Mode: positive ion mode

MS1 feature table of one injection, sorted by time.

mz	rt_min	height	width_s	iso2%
139.000	1.36	5.0e1	13	-
111.004	1.36	2.6e1	4	-
437.958	1.36	2.5e1	4	-
130.964	1.37	1.9e1	3	-
123.042	1.38	5.4e1	11	-
247.039	1.38	3.6e1	6	-
152.051	1.38	2.0e1	6	-
104.048	1.39	3.0e1	3	-
158.962	1.40	2.7e1	3	-
419.959	1.40	1.8e1	5	-
290.132	1.41	2.2e1	4	-
102.053	1.41	2.0e1	6	-
104.051	1.43	3.8e1	7	-
102.051	1.43	2.0e1	4	-
365.091	1.44	3.3e1	11	-
189.032	1.44	2.6e1	5	-
118.086	1.44	1.9e1	4	-
134.036	1.45	2.7e1	4	-
130.049	1.45	4.5e1	4	-
147.072	1.46	2.2e1	4	-
263.005	1.47	2.5e1	2	-
127.036	1.47	2.2e1	17	-
125.020	1.49	8.0e1	4	-
464.986	1.49	2.3e1	4	-
222.056	1.50	8.8e1	4	-
141.014	1.50	7.1e1	5	-
405.973	1.50	7.0e1	3	-
247.123	1.50	4.2e1	5	-
187.019	1.50	2.6e1	3	-
589.056	1.50	2.5e1	8	-
247.129	1.51	4.1e1	5	-
409.012	1.51	3.1e1	6	-
391.967	1.51	3.0e1	7	-
147.024	1.51	4.7e1	4	-
215.011	1.52	8.8e1	3	-
230.986	1.52	8.1e1	3	-
111.006	1.52	8.1e1	4	-
157.007	1.52	8.1e1	5	-
440.976	1.52	7.4e1	4	-
175.019	1.52	5.1e1	4	-
261.048	1.52	2.9e1	7	-
442.961	1.52	2.6e1	3	-
451.979	1.53	2.6e1	5	-
115.034	1.53	2.0e1	7	-
381.074	1.54	8.2e1	4	-
277.024	1.54	4.6e1	6	-
229.148	1.55	7.7e1	6	-
673.164	1.55	6.3e1	4	-
263.951	1.55	2.7e1	6	-
338.078	1.56	3.8e1	6	-
148.058	1.56	3.1e1	6	-
150.069	1.56	1.9e1	4	-
348.055	1.59	3.8e1	5	-
166.059	1.62	4.0e1	6	-
256.121	1.63	4.0e1	5	-
524.179	1.64	2.3e1	5	-
182.079	1.66	5.1e1	5	-
170.076	1.67	4.1e1	7	-
121.063	1.67	2.0e1	10	-
113.962	1.70	2.4e1	11	-
130.962	1.73	2.5e1	17	-
141.956	1.74	5.0e1	14	-
124.046	1.79	4.9e1	5	-
113.958	1.79	2.4e1	6	-
121.060	1.80	3.3e1	7	-
313.565	1.80	3.1e1	3	-
337.086	1.81	2.3e1	4	-
696.054	1.82	4.6e1	3	-
277.023	1.84	2.4e1	7	-
113.962	1.85	3.8e1	19	-
416.008	1.85	3.1e1	3	-
159.021	1.87	2.3e1	5	-
666.051	1.88	6.9e1	3	-
407.993	1.88	6.8e1	2	-
355.062	1.88	6.8e1	5	-
119.047	1.88	5.2e1	5	-
355.069	1.89	8.5e1	4	-
241.150	1.89	8.5e1	6	-
166.054	1.89	6.9e1	11	-
189.954	1.89	4.1e1	4	-
485.099	1.89	3.0e1	3	-
279.090	1.89	2.3e1	5	-
289.966	1.89	7.7e1	3	-
152.055	1.89	4.6e1	4	-
247.124	1.89	3.8e1	5	-
205.027	1.89	2.2e1	10	-
275.558	1.89	2.2e1	3	-
450.200	1.89	1.8e1	3	-
241.147	1.90	8.5e1	11	-
221.086	1.91	3.3e1	4	-
219.046	1.91	2.4e1	5	-
189.119	1.92	4.9e1	4	-
233.143	1.93	3.8e1	3	-
169.008	1.94	7.4e1	4	-
133.105	1.95	6.5e1	4	-
121.062	1.95	3.4e1	4	-
260.155	1.97	6.7e1	5	-
137.061	1.97	4.6e1	4	-
141.955	1.99	3.5e1	6	-
219.130	2.00	6.2e1	3	-
